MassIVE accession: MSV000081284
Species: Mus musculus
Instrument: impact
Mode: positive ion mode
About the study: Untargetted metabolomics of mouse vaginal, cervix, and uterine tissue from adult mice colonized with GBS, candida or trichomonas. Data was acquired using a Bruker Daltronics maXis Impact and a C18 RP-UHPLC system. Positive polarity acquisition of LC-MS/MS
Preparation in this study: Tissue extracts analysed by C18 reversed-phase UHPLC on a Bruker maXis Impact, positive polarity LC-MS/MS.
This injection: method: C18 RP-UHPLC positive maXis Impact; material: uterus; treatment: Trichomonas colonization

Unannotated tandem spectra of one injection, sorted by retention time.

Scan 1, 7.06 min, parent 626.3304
over 20%: 184.0741 623.0333 624.0345. up to 20%: 283.0183 341.3057 441.3215 541.0098 622.0328 623.3158.

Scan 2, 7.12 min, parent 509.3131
over 20%: 509.3148. up to 20%: 98.9830 104.1090 140.0692 184.0730 327.2048 341.3057 367.3250 368.3210 449.2405 507.3027.

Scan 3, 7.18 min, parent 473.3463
over 20%: 473.3453. up to 20%: 184.0748 369.2085 387.2165.

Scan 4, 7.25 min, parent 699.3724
over 20%: 184.0746 439.3434 440.3493. up to 20%: 99.0440 173.0813 341.3101 395.3154 441.3486 463.3415.

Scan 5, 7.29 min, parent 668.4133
over 20%: 184.0738 477.3604. up to 20%: 137.0591 185.0764 341.3087 478.3607 483.3700 665.4225.

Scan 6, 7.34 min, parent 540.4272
over 20%: 184.0742 340.3221 538.3899. up to 20%: 102.0947 104.1079 123.1164 125.0012 185.0768 283.2637 341.3265 540.4290.

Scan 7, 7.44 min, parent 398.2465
over 20%: 398.2466. up to 20%: 163.0194 184.0728 297.2783 337.2049 339.2160 396.2359.

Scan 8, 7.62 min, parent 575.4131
over 20%: 575.4177. up to 20%: 184.0730 211.0990 303.1901 436.7688.

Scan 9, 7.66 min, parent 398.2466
over 20%: 311.2933 398.2459. up to 20%: 154.9380 175.0162 184.0758 312.3068 337.2050 339.2254 340.2318.

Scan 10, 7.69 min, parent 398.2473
over 20%: 184.0737 311.2950 398.2465. up to 20%: 125.0025 163.0143 175.0173 256.0068 337.2063 339.2244.

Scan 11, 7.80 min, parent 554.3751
over 20%: 554.3736. up to 20%: 104.1079 184.0743 299.1987 340.3251 341.3208 369.3381 389.2591 411.3447 551.3576 552.3058 552.4061.

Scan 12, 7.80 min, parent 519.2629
over 20%: 519.2618. up to 20%: 184.0711 307.1049 311.2972 363.1770 364.1752.
